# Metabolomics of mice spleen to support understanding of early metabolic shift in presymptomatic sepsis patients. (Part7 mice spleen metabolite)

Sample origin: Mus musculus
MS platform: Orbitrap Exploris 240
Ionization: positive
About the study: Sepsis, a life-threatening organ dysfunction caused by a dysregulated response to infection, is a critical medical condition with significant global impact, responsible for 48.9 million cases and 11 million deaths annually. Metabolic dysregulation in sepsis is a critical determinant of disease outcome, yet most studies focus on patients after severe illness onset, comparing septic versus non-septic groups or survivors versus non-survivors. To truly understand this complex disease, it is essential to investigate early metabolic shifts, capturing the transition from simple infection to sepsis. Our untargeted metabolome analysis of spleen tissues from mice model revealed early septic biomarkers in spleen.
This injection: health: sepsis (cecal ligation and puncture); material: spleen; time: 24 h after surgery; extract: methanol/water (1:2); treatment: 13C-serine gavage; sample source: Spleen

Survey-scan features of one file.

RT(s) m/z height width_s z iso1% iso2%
326 656.788 4.0e5 3 - - -
326 292.145 3.7e5 3 - - -
326 706.824 3.4e5 3 - - -
326 407.229 3.3e5 5 - - -
326 656.187 3.2e5 3 - - -
326 452.178 3.0e5 3 - - -
327 241.118 1.3e6 3 - - -
327 391.201 1.2e6 3 - - -
327 495.286 1.1e6 3 2 64 -
327 88.112 7.6e5 3 - - -
327 274.091 6.7e5 3 - - -
327 298.115 5.3e5 3 - - -
327 467.259 4.7e5 3 - - -
327 259.129 3.9e5 3 - - -
327 347.193 3.6e5 4 - - -
327 732.228 3.0e5 3 - - -
328 360.701 2.6e6 3 - - -
328 288.203 1.4e6 3 - - -
328 318.202 7.7e5 7 - - -
328 359.229 6.8e5 2 - - -
328 675.367 4.0e5 3 - - -
328 303.095 4.0e5 3 - - -
328 263.139 3.9e5 3 - - -
328 120.081 3.8e5 3 - - -
328 148.060 3.4e5 3 - - -
328 361.199 2.9e6 3 1 17 -
328 493.644 2.3e6 3 3 78 -
328 512.651 7.9e5 3 3 79 -
328 739.962 6.3e5 3 - - -
328 620.011 3.9e5 3 3 98 -
328 386.186 3.8e5 3 - - -
328 362.709 3.2e5 3 - - -
328 638.325 3.0e5 3 - - -
329 340.198 1.1e6 3 - - -
329 553.814 3.2e5 4 2 84 -
329 557.353 3.2e5 3 - - -
330 342.159 1.0e6 3 - - -
330 401.287 8.8e5 3 - - -
330 444.318 4.8e5 3 1 27 -
330 355.198 3.8e5 4 - - -
330 683.311 3.6e5 3 - - -
330 593.353 3.5e5 4 2 80 -
330 306.166 3.4e5 3 - - -
330 320.175 2.2e6 3 - - -
330 199.144 1.9e6 3 - - -
330 373.706 1.7e6 3 2 34 -
330 310.174 1.7e6 3 1 15 -
330 310.140 1.4e6 3 - - -
330 775.067 1.0e6 3 3 133 -
330 746.403 8.5e5 3 - - -
330 581.804 8.1e5 3 - - -
330 472.949 7.3e5 3 3 100 -
330 708.920 7.1e5 3 2 74 -
330 581.553 6.7e5 3 2 90 -
330 252.159 6.4e5 5 1 16 -
330 289.856 3.7e5 3 - - -
330 567.678 3.7e5 4 3 124 -
330 332.122 3.5e5 2 - - -
330 497.274 3.0e5 5 - - -
331 219.134 2.5e6 3 - - -
331 157.110 1.1e6 3 - - -
331 778.373 1.0e6 3 1 51 -
331 640.378 1.0e6 3 2 68 -
331 196.118 7.8e5 3 - - -
331 354.115 6.9e5 3 - - -
331 402.271 6.0e5 3 - - -
331 325.148 5.8e5 3 - - -
331 434.280 5.8e5 3 2 68 -
331 303.166 5.1e5 3 - - -
331 322.653 4.7e5 3 - - -
331 644.302 4.6e5 3 - - -
331 137.087 4.6e5 3 - - -
331 497.795 4.4e5 3 - - -
331 290.171 4.1e5 4 - - -
331 530.954 3.4e5 3 - - -
331 279.137 3.1e5 4 - - -
331 401.184 3.1e5 3 - - -
331 175.134 3.1e5 3 - - -
332 416.227 2.8e6 3 - - -
332 81.033 1.8e6 3 - - -
332 117.055 1.2e6 3 - - -
332 281.053 1.2e6 3 - - -
332 690.883 9.4e5 3 2 77 -
332 387.272 9.3e5 3 - - -
332 99.044 8.5e5 3 - - -
332 296.194 7.4e5 3 - - -
332 563.005 7.1e5 3 3 98 -
332 556.346 6.6e5 3 3 88 -
332 357.250 5.3e5 7 1 20 -
332 156.104 5.2e5 3 - - -
332 460.924 4.6e5 3 3 58 -
332 343.022 4.1e5 3 - - -
332 126.118 4.0e5 3 - - -
332 422.238 3.9e5 5 2 28 -
332 69.034 3.7e5 3 - - -
332 187.108 3.5e5 4 - - -
332 474.256 3.2e5 3 - - -
332 359.240 1.0e6 3 1 21 -
332 689.347 7.0e5 3 - - -
332 276.155 6.0e5 4 - - -
332 614.064 5.2e5 3 - - -
332 298.137 5.2e5 3 - - -
332 286.176 4.6e5 5 - - -
332 384.722 4.6e5 3 - - -
332 818.082 3.8e5 4 3 115 -
332 429.731 3.1e5 2 - - -
333 251.106 1.7e6 3 - - -
333 227.139 1.5e6 3 - - -
333 255.132 1.1e6 2 - - -
333 282.142 7.3e5 2 - - -
333 403.230 6.7e5 3 - - -
334 134.081 1.8e6 3 - - -
334 171.113 1.5e6 3 - - -
334 474.304 1.2e6 3 - - -
334 565.675 1.1e6 3 3 101 -
334 676.386 1.0e6 3 3 77 -
334 389.251 7.5e5 3 - - -
334 157.097 6.8e5 3 - - -
334 509.649 6.0e5 3 - - -
334 268.127 5.5e5 3 - - -
334 353.216 5.3e5 3 - - -
334 669.391 3.0e5 3 - - -
334 149.060 2.9e6 3 1 10 -
334 550.163 2.0e6 3 - - -
334 131.049 1.9e6 3 - - -
334 418.266 1.8e6 3 1 25 -
334 566.654 1.8e6 3 3 81 -
334 266.011 1.4e6 3 - - -
334 385.085 1.3e6 3 - - -
334 421.256 1.3e6 3 - - -
334 246.145 1.2e6 4 1 12 -
334 634.336 8.2e5 3 2 67 -
334 103.054 7.8e5 3 - - -
334 714.235 6.9e5 3 - - -
334 549.155 5.6e5 3 - - -
334 317.182 5.6e5 3 - - -
334 167.083 3.6e5 3 - - -
334 107.049 3.1e5 3 - - -
334 405.228 3.1e5 3 - - -
335 697.326 2.7e6 3 1 29 -
335 406.680 2.7e6 3 2 36 -
335 349.167 2.2e6 3 2 39 -
335 373.256 2.0e6 3 - - -
335 699.362 1.8e6 3 1 36 -
335 247.111 1.5e6 18 - - -
335 390.214 1.3e6 3 - - -
335 373.208 8.7e5 3 - - -
335 812.353 6.9e5 3 - - -
335 485.309 6.7e5 3 - - -
335 604.665 3.4e5 3 3 74 -
335 304.187 3.4e5 3 - - -
335 436.255 3.2e6 3 1 22 -
335 969.808 2.4e6 3 - - -
335 968.805 2.3e6 3 - - -
335 545.810 2.1e6 3 2 50 -
335 150.058 1.7e6 3 - - -
335 271.109 1.6e6 3 - - -
335 361.209 7.0e5 3 - - -
335 72.081 5.8e5 4 - - -
335 780.243 5.7e5 4 - - -
335 304.150 5.4e5 3 - - -
335 393.250 5.1e5 3 - - -
335 639.384 4.0e5 3 - - -
335 551.335 3.8e5 3 - - -
335 974.802 3.4e5 3 - - -
335 974.551 3.4e5 3 - - -
335 972.560 3.0e5 3 2 85 -
335 185.128 3.0e5 9 - - -
336 646.540 1.6e6 3 - - -
336 424.230 1.5e6 3 2 34 -
336 646.373 1.0e6 3 3 79 -
336 602.387 9.2e5 2 - - -
336 452.741 8.3e5 3 2 51 -
336 473.308 7.7e5 3 - - -
336 646.874 7.4e5 3 - - -
336 786.429 7.2e5 3 - - -
336 646.206 7.2e5 3 2 112 -
336 778.249 7.2e5 3 - - -
336 562.316 7.0e5 3 - - -
336 778.450 6.8e5 3 - - -
336 786.229 6.8e5 2 - - -
336 780.042 6.3e5 3 - - -
336 468.257 6.1e5 3 - - -
336 786.630 5.7e5 3 - - -
336 779.842 5.5e5 3 - - -
336 417.246 5.3e5 5 - - -
336 778.650 5.1e5 3 - - -
336 86.184 5.1e5 3 - - -
336 364.209 5.1e5 3 - - -
336 86.162 4.6e5 3 - - -
336 786.831 4.5e5 3 - - -
336 320.195 4.5e5 4 2 35 -
336 86.206 3.8e5 3 - - -
336 525.280 3.8e5 3 - - -
336 780.443 3.4e5 3 - - -
336 582.267 3.3e5 3 - - -
337 213.160 1.8e6 3 - - -
337 393.733 1.5e6 3 - - -
337 310.174 1.3e6 3 - - -
337 542.329 5.4e5 3 - - -
